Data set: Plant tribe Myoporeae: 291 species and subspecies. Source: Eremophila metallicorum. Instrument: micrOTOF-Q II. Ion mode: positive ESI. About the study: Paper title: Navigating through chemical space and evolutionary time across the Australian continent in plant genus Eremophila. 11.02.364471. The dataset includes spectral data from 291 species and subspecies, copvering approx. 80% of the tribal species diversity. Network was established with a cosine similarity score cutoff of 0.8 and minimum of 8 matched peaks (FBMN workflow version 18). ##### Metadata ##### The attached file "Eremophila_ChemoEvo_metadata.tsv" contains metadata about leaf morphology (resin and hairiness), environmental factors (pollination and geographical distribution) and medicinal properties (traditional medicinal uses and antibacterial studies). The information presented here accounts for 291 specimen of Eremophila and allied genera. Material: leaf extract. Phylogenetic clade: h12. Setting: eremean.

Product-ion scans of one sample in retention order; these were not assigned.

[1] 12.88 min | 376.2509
LARGE [over 25%]: 376.2563 | MEDIUM [5 to 25%]: 302.1884	293.1888	292.1990	209.1271 | SMALL [up to 5%]: 358.2445	339.2461	303.1893	294.1781	275.1808	253.1774	241.1798	218.1242	127.1113

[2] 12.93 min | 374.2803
LARGE [over 25%]: 358.2616	340.2549	339.2502	302.1881	293.1844	292.1976	253.1783	241.1815	235.1658	223.1842	155.1060	127.1112 | MEDIUM [5 to 25%]: 321.2451	109.1020

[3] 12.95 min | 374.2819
LARGE [over 25%]: 340.2560	339.2504	321.2342	302.1899	293.1896	253.1777	235.1676	223.1627	155.1057 | MEDIUM [5 to 25%]: 303.2362	292.1941	254.1836	209.1273	127.1198

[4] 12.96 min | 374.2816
LARGE [over 25%]: 340.2538	339.2463	303.2225	302.1862	293.1895	292.1947	253.1825	235.1638	155.1031	127.1136 | MEDIUM [5 to 25%]: 321.2377	217.1608	209.1281	149.1341

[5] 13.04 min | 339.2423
LARGE [over 25%]: 235.1668	149.1313	135.1167	109.1011	107.0854	95.0854	93.0692	81.0691 | MEDIUM [5 to 25%]: 147.1162	123.1149	121.1007	119.0854	105.0698	71.0480

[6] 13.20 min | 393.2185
LARGE [over 25%]: 376.2568	297.1692	219.1370	201.1262	191.1407	95.0490 | MEDIUM [5 to 25%]: 377.3005	377.2641	175.1455	175.1092	133.1052	121.0988	119.0869	95.0788

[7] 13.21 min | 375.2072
LARGE [over 25%]: 315.1995	201.1254	191.1377	95.0493	83.0488 | MEDIUM [5 to 25%]: 302.1861	297.1799	253.1682	202.1280	175.1477	173.1324	133.1019	113.0946	67.0553

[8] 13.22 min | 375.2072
LARGE [over 25%]: 315.1971	201.1266	95.0487	83.0485 | MEDIUM [5 to 25%]: 339.2647	302.1766	293.1864	202.1299	192.1465	191.1428	175.0809	133.1007	95.0858	67.0530

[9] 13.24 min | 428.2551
LARGE [over 25%]: 375.2092	315.1903	297.1752	269.1854	255.1572	237.1479	219.1375	203.1440	201.1266	191.1416	175.1460	113.0938	95.0476 | MEDIUM [5 to 25%]: 333.2093

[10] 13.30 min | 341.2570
LARGE [over 25%]: 149.1332	135.1143	133.1011	121.1005	109.1006	107.0847	97.0998	95.0850	93.0692	81.0706	69.0693	67.0553 | MEDIUM [5 to 25%]: 249.1818	105.0687

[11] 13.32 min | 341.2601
LARGE [over 25%]: 149.1335	135.1168	121.1007	109.1006	107.0841	97.0997	95.0854	93.0682	81.0702 | MEDIUM [5 to 25%]: 175.1410	133.1013	123.1146	79.0564	67.0536

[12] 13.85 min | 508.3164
LARGE [over 25%]: 337.2424	319.2254	301.2144 | MEDIUM [5 to 25%]: 456.2664	455.2826	338.2470	320.2275	302.2182	291.2310	283.1979	274.2217	273.2174	233.1596	109.0976

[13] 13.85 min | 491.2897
LARGE [over 25%]: 319.2260	302.2177	301.2141 | MEDIUM [5 to 25%]: 337.2445	320.2281	302.2821	291.2229	283.2006	273.2252	179.1381	161.1288	149.1390	121.0981	91.0534

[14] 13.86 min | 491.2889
LARGE [over 25%]: 319.2228	301.2173	291.2289 | MEDIUM [5 to 25%]: 455.2772	337.2369	320.2265	302.2144	292.2397	273.2192	249.1865	187.1518	161.1333	109.1008	91.0539

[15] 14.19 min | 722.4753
LARGE [over 25%]: 354.2309	353.2299 | MEDIUM [5 to 25%]: 370.2531	355.2366	351.2018	335.2150	307.2285 | SMALL [up to 5%]: 651.4467	631.4720	371.2582	349.2048	335.3255	317.2046	305.2436

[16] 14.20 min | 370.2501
LARGE [over 25%]: 307.2246	289.2093 | MEDIUM [5 to 25%]: 335.2233	308.2293	290.2174	249.1796	213.1436	173.1292	149.1289	135.1172	119.0839	95.0863	93.0693	81.0690

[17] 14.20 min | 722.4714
LARGE [over 25%]: 353.2324 | MEDIUM [5 to 25%]: 370.2581	354.2323	335.2151	317.2026	307.2202 | SMALL [up to 5%]: 410.2397	371.2672	370.3351	355.2345	323.2308	305.2437	289.2128	213.1405

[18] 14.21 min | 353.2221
LARGE [over 25%]: 307.2273	289.2181	195.1365	165.1282	149.1344	147.1163	145.0988	135.1164	123.0784	121.1010	119.0865	95.0846	93.0701	81.0691

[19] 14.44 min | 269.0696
LARGE [over 25%]: 254.0580	226.0600	95.0860	79.0553 | MEDIUM [5 to 25%]: 161.1314	159.1145

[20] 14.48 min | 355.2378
LARGE [over 25%]: 213.1467	195.1371	177.1256	159.1154	149.1327	135.1156	95.0845 | MEDIUM [5 to 25%]: 196.1433	151.1114	150.1355	109.0994	107.0860	93.0696	81.0682

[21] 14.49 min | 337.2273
LARGE [over 25%]: 195.1373	177.1265	159.1135	149.1319	135.1160	107.0845	95.0839 | MEDIUM [5 to 25%]: 151.1057	121.1020	109.1017	105.0687	93.0687	81.0700	79.0523

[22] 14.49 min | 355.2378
LARGE [over 25%]: 213.1475	195.1369	177.1258	159.1134	149.1311	135.1166	95.0845 | MEDIUM [5 to 25%]: 301.2179	196.1385	150.1352	113.0591	107.0858	93.0684	81.0679

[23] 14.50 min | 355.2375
LARGE [over 25%]: 213.1479	195.1369	177.1273	149.1320	135.1172	95.0838 | MEDIUM [5 to 25%]: 196.1452	159.1170	150.1352	136.1182	109.0987	107.0827	93.0705	81.0710

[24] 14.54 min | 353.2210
LARGE [over 25%]: 307.2216	195.1373	177.1269	151.1128	149.1312	147.1165	135.1157	123.1134	121.1010	95.0862	93.0699	81.0691 | MEDIUM [5 to 25%]: 133.1032	107.0857

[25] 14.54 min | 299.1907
LARGE [over 25%]: 285.0688	284.0629	263.1743	256.0753	243.1733	211.1087	157.1002	131.0790	121.1054	93.0685 | MEDIUM [5 to 25%]: 173.0922	95.0863	81.0682	67.0539

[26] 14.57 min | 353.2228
LARGE [over 25%]: 289.2112	195.1367	177.1256	149.1302	147.1150	135.1158	121.0984	109.0998	95.0860	81.0684 | MEDIUM [5 to 25%]: 307.2262	163.1101	133.1018	123.0796

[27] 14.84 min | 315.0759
LARGE [over 25%]: 300.0768	272.0793	271.1937	263.1660	213.1201	200.1550	157.0985	145.0980	133.0959	132.1212	131.0869	123.1170	119.0895	107.0846

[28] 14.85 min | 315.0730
LARGE [over 25%]: 243.2491	187.1335	173.1357	161.1327	159.0764	157.1071	145.0999	143.0843	133.1008	131.0821	123.0900	109.0976	109.0707	105.0697

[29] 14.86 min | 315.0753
LARGE [over 25%]: 300.0660	281.1980	243.2111	243.1705	187.1057	163.1101	161.1558	149.0932	145.0992	143.0809	131.0856	109.0972	109.0648	79.0898

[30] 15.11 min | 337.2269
LARGE [over 25%]: 195.1356	177.1289	159.1166	149.1308	135.1159	95.0845	93.0685	81.0703 | MEDIUM [5 to 25%]: 178.1291	133.1013	121.0989	109.1011	107.0851	79.0524

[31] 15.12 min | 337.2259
LARGE [over 25%]: 195.1370	177.1269	149.1314	135.1165	95.0844	93.0696	81.0686 | MEDIUM [5 to 25%]: 159.1165	150.1371	133.0974	121.1012	119.0853	107.0861	97.0635

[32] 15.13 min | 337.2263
LARGE [over 25%]: 195.1354	177.1268	159.1151	149.1309	135.1161	95.0850	81.0687 | MEDIUM [5 to 25%]: 213.1486	150.1369	133.1026	121.0994	107.0857	93.0689	79.0537

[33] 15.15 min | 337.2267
LARGE [over 25%]: 195.1371	177.1265	159.1161	149.1310	135.1154	95.0849	93.0689	81.0697 | MEDIUM [5 to 25%]: 150.1348	133.1027	121.0981	107.0852	79.0522	67.0537

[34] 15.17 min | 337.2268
LARGE [over 25%]: 195.1368	177.1260	159.1171	149.1315	135.1154	95.0849 | MEDIUM [5 to 25%]: 213.1468	178.1303	150.1335	133.1008	107.0843	93.0691	81.0691	67.0530

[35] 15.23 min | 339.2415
LARGE [over 25%]: 149.1311	95.0850 | MEDIUM [5 to 25%]: 195.1389	177.1287	159.1176	137.0958	135.1153	133.1028	109.0992	107.0865	96.0881	93.0687	81.0697	67.0535

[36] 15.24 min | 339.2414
LARGE [over 25%]: 149.1309	95.0849 | MEDIUM [5 to 25%]: 195.1382	177.1257	159.1173	147.1152	137.0959	135.1166	133.1021	109.0997	107.0852	93.0693	81.0693	67.0534

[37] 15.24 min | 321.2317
LARGE [over 25%]: 109.1020	95.0844 | MEDIUM [5 to 25%]: 147.1160	135.1187	133.0992	123.1122	123.0794	121.0970	119.0824	107.0849	96.0886	93.0728	81.0698	67.0536

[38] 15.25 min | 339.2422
LARGE [over 25%]: 95.0848 | MEDIUM [5 to 25%]: 195.1362	177.1284	149.1315	147.1173	135.1161	133.1041	121.0997	109.1003	107.0858	96.0880	93.0689	81.0692	67.0539

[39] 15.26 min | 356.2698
LARGE [over 25%]: 95.0849 | MEDIUM [5 to 25%]: 303.2303	283.1909	265.1741	213.1488	195.1349	177.1254	149.1316	135.1156	121.0985	109.1000	96.0884	93.0713	67.0531

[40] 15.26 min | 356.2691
LARGE [over 25%]: 95.0853 | MEDIUM [5 to 25%]: 321.2372	283.1849	265.1797	247.1689	213.1452	195.1353	177.1274	149.1309	135.1159	133.0984	109.1005	96.0897	81.0683

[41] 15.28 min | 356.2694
LARGE [over 25%]: 95.0848 | MEDIUM [5 to 25%]: 321.2429	283.1888	265.1824	213.1490	195.1405	177.1307	149.1311	135.1154	109.1000	96.0872	93.0689	81.0691	67.0521

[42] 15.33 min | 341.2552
LARGE [over 25%]: 109.0980	95.0846 | MEDIUM [5 to 25%]: 149.1316	147.1158	137.0937	135.1165	133.0975	123.1150	107.0836	105.0677	96.0876	93.0688	81.0708	67.0532

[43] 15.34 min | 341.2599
LARGE [over 25%]: 109.0983	95.0849	81.0696 | MEDIUM [5 to 25%]: 149.1315	145.1008	135.1168	123.1145	121.0995	107.0838	96.0893	93.0704	79.0531	69.0682	67.0536

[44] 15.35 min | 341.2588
LARGE [over 25%]: 121.1008	109.0999	95.0846	81.0682 | MEDIUM [5 to 25%]: 149.1294	137.0971	135.1160	123.1129	107.0869	96.0885	93.0704	83.0846	69.0697	67.0533

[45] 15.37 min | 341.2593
LARGE [over 25%]: 149.1295	135.1149	121.1012	109.1007	107.0841	95.0854	93.0696	81.0684	69.0690	67.0527 | MEDIUM [5 to 25%]: 147.1177	133.1003	123.1159	79.0518

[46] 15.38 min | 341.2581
LARGE [over 25%]: 149.1331	135.1163	121.0996	109.1001	107.0843	95.0847	93.0700	81.0689	69.0696	67.0556 | MEDIUM [5 to 25%]: 161.1315	150.1318	123.1169	111.1159

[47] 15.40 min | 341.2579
LARGE [over 25%]: 149.1314	135.1161	121.1000	109.1000	107.0849	95.0845	93.0688	81.0696	69.0694 | MEDIUM [5 to 25%]: 195.1354	111.1158	83.0843	79.0541	67.0538

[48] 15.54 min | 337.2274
LARGE [over 25%]: 195.1358	177.1259	159.1182	149.1313	135.1165	107.0839	95.0850 | MEDIUM [5 to 25%]: 147.1177	137.0941	121.1013	93.0713	81.0687	79.0518	67.0531

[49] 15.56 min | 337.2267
LARGE [over 25%]: 195.1348	177.1260	159.1155	149.1310	135.1177	95.0861 | MEDIUM [5 to 25%]: 133.1025	121.1020	109.0992	107.0850	105.0698	93.0691	81.0688	67.0533

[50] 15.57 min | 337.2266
LARGE [over 25%]: 195.1396	177.1263	159.1153	149.1319	135.1159	95.0847	93.0688 | MEDIUM [5 to 25%]: 213.1464	151.1115	150.1385	147.1168	133.1013	81.0693	67.0521

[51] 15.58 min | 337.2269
LARGE [over 25%]: 195.1385	177.1271	159.1158	149.1313	135.1170	95.0848	93.0675	81.0708 | MEDIUM [5 to 25%]: 137.0920	133.1008	121.1018	109.0998	107.0861	79.0527

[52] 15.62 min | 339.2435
LARGE [over 25%]: 195.1358	177.1252	149.1313	135.1155	107.0836	95.0846	81.0694 | MEDIUM [5 to 25%]: 213.1453	159.1141	150.1332	137.0950	109.1044	93.0704	67.0542

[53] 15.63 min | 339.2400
LARGE [over 25%]: 195.1383	177.1268	159.1188	149.1315	135.1145	95.0857 | MEDIUM [5 to 25%]: 213.1444	178.1345	150.1351	133.0992	121.1022	109.1016	93.0699	81.0692

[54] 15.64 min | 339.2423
LARGE [over 25%]: 195.1369	177.1301	159.1192	149.1310	135.1158	109.1003	95.0837	81.0697 | MEDIUM [5 to 25%]: 151.1071	150.1358	121.1004	107.0854	105.0720	93.0689

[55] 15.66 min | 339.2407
LARGE [over 25%]: 195.1348	177.1241	159.1170	149.1308	135.1157	107.0829	95.0863 | MEDIUM [5 to 25%]: 133.1006	123.1137	121.0983	109.0992	93.0698	81.0700	67.0530

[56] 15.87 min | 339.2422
LARGE [over 25%]: 195.1366	177.1256	159.1168	149.1306	135.1166	107.0842	95.0847	93.0687	81.0695 | MEDIUM [5 to 25%]: 213.1490	121.1014	109.0989	79.0543	67.0528

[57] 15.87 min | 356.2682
LARGE [over 25%]: 213.1484	195.1374	177.1245	149.1329	135.1188	95.0841 | MEDIUM [5 to 25%]: 303.2287	285.2265	196.1431	159.1127	136.1176	133.0983	93.0721	81.0687

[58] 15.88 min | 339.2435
LARGE [over 25%]: 195.1367	177.1254	159.1156	149.1308	135.1166	95.0862	93.0688	81.0691 | MEDIUM [5 to 25%]: 151.1090	133.1012	109.0999	107.0840	79.0534	67.0528

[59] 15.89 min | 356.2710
LARGE [over 25%]: 213.1485	195.1350	177.1258	159.1149	149.1311	135.1150	95.0849 | MEDIUM [5 to 25%]: 303.2300	196.1399	178.1315	150.1381	107.0840	93.0706	81.0710

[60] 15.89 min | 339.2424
LARGE [over 25%]: 195.1357	177.1273	159.1142	149.1317	135.1165	95.0845	93.0689	81.0689 | MEDIUM [5 to 25%]: 150.1327	133.0995	121.1010	109.1014	107.0845	79.0538

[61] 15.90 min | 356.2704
LARGE [over 25%]: 213.1448	195.1367	177.1257	149.1311	135.1147	95.0859 | MEDIUM [5 to 25%]: 321.2399	303.2315	196.1433	159.1197	150.1346	109.1007	93.0693	81.0674

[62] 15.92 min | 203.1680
LARGE [over 25%]: 147.1133	133.1035	121.0955	119.0853	109.0995	107.0866	105.0685	95.0838	93.0690	91.0547	81.0684 | MEDIUM [5 to 25%]: 135.1160	106.0729	79.0514

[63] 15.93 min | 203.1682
LARGE [over 25%]: 147.1163	133.1000	119.0846	109.0992	105.0685	95.0843	93.0696	91.0524	81.0695	67.0538 | MEDIUM [5 to 25%]: 161.1323	121.1014	107.0860	79.0522

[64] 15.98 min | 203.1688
LARGE [over 25%]: 147.1162	133.0999	119.0849	109.0998	107.0836	105.0682	95.0847	93.0690	91.0525	81.0699	67.0541 | MEDIUM [5 to 25%]: 161.1318	121.1007	79.0541

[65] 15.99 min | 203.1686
LARGE [over 25%]: 147.1148	133.0986	119.0865	109.0992	105.0689	95.0854	93.0702	91.0544	81.0695	79.0528	67.0533 | MEDIUM [5 to 25%]: 161.1308	121.1000	107.0849

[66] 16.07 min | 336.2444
LARGE [over 25%]: 195.1382	177.1262	159.1160	149.1311	135.1163	107.0861	95.0857	93.0689	81.0684 | MEDIUM [5 to 25%]: 147.1143	133.1010	123.1146	109.1016	79.0523

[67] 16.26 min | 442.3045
LARGE [over 25%]: 361.2729	319.2237	301.2170	292.2323	291.2278	273.2188	121.1014	95.0849 | MEDIUM [5 to 25%]: 407.2897	255.2065	161.1286	149.1336	107.0840	93.0677

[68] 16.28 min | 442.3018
LARGE [over 25%]: 301.2155	292.2310	291.2289	273.2202	121.1007	95.0840 | MEDIUM [5 to 25%]: 361.2634	319.2212	302.2106	255.2061	235.1665	161.1339	107.0832	93.0673

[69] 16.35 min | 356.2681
LARGE [over 25%]: 303.2284	213.1491	195.1377	177.1260	149.1313	135.1167	95.0861 | MEDIUM [5 to 25%]: 285.2200	196.1400	159.1158	150.1326	147.1154	107.0851	81.0681

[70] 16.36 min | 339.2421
LARGE [over 25%]: 195.1373	177.1268	159.1163	149.1313	135.1173	95.0845	93.0685	81.0691 | MEDIUM [5 to 25%]: 163.1125	133.1015	109.0996	107.0848	79.0538	67.0530

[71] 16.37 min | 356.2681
LARGE [over 25%]: 213.1463	195.1370	177.1248	149.1324	135.1156	95.0842 | MEDIUM [5 to 25%]: 303.2318	196.1395	159.1197	150.1330	133.1015	93.0673	81.0679	67.0516

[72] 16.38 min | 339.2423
LARGE [over 25%]: 195.1379	177.1262	159.1148	149.1315	135.1160	95.0838	93.0692	81.0694 | MEDIUM [5 to 25%]: 213.1467	151.1100	133.1005	109.0994	107.0844	67.0536

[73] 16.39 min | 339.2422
LARGE [over 25%]: 195.1368	177.1266	159.1167	149.1316	135.1166	95.0846	93.0687	81.0683 | MEDIUM [5 to 25%]: 213.1465	150.1342	133.1002	109.0998	107.0848	79.0529

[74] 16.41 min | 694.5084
LARGE [over 25%]: 339.2500 | MEDIUM [5 to 25%]: 356.2766	340.2549	337.2323	321.2348	213.1436 | SMALL [up to 5%]: 358.3336	357.2789	341.2422	338.3138	319.2208	299.1458	279.1591	214.1488

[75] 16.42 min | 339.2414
LARGE [over 25%]: 195.1359	177.1268	159.1175	149.1315	135.1162	95.0844	93.0696	81.0691 | MEDIUM [5 to 25%]: 163.1076	150.1382	121.0990	109.1012	107.0847	105.0683

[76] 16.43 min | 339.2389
LARGE [over 25%]: 195.1373	177.1266	159.1150	149.1306	135.1163	95.0851	81.0679 | MEDIUM [5 to 25%]: 213.1462	150.1330	123.1145	121.1004	109.0992	107.0835	93.0700

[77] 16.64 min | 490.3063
LARGE [over 25%]: 319.2181	301.2173	292.2288	291.2279	273.2164	121.1006 | MEDIUM [5 to 25%]: 455.2832	409.3182	302.2192	235.1637	163.1449	161.1321	95.0852	91.0541

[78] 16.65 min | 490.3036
LARGE [over 25%]: 455.2726	319.2233	301.2149	291.2287	273.2219	121.0993 | MEDIUM [5 to 25%]: 455.3268	409.2700	292.2346	283.1995	255.2086	235.1665	163.1504	95.0844

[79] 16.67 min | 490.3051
LARGE [over 25%]: 319.2243	301.2122	291.2323	273.2221	121.1022 | MEDIUM [5 to 25%]: 455.2761	437.2666	409.2701	302.2180	292.2331	283.2004	255.2069	161.1302	95.0849

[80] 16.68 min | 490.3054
LARGE [over 25%]: 455.2719	319.2235	301.2119	291.2310	273.2184	121.1000	95.0841 | MEDIUM [5 to 25%]: 409.2711	302.2234	292.2286	283.2073	255.2067	161.1290	109.1012

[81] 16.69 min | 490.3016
LARGE [over 25%]: 302.2188	301.2105	292.2299	291.2284	273.2188 | MEDIUM [5 to 25%]: 455.2798	437.2715	409.2771	320.2275	319.2253	274.2172	255.2066	121.1035	95.0866

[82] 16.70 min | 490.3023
LARGE [over 25%]: 319.2227	301.2153	292.2321	291.2303	273.2197 | MEDIUM [5 to 25%]: 455.2746	410.2753	409.2693	302.2225	235.1798	161.1322	121.1019	95.0841	81.0694

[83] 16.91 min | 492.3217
LARGE [over 25%]: 304.2350	303.2296	285.2244 | MEDIUM [5 to 25%]: 439.2815	321.2435	267.2050	191.1430	163.0838	161.1305	149.1269	137.0968	134.1007	133.1001	95.0864

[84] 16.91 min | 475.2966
LARGE [over 25%]: 303.2277	285.2249 | MEDIUM [5 to 25%]: 321.2326	304.2370	267.2207	191.1372	179.1430	177.1283	163.1145	162.1578	161.1345	149.1301	137.1045	97.1026

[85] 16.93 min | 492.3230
LARGE [over 25%]: 303.2318 | MEDIUM [5 to 25%]: 322.2387	321.2359	304.2338	285.2218	191.1962	161.1306	109.1020 | SMALL [up to 5%]: 422.3004	286.2267	267.2066	191.1418	147.1163	121.1026

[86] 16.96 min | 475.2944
LARGE [over 25%]: 303.2279	285.2171	161.1295 | MEDIUM [5 to 25%]: 321.2435	304.2348	267.2104	191.1465	187.1455	177.1276	163.1087	147.1143	139.1070	137.0960	95.0852

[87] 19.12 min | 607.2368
LARGE [over 25%]: 587.4412	337.2792	319.2176	269.1786	215.1722	203.1714

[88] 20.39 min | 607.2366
LARGE [over 25%]: 589.4269	548.2338	547.3104	547.2209	513.3559	95.0908

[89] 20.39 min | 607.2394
LARGE [over 25%]: 591.5075	553.4064	547.2250	147.1402	136.0850

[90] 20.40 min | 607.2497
LARGE [over 25%]: 607.2505 | MEDIUM [5 to 25%]: 540.4300	414.2790	385.0731	371.2292	215.1348	213.1520

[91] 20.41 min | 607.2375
LARGE [over 25%]: 547.2209	402.1270	335.2239	313.2955	236.1592
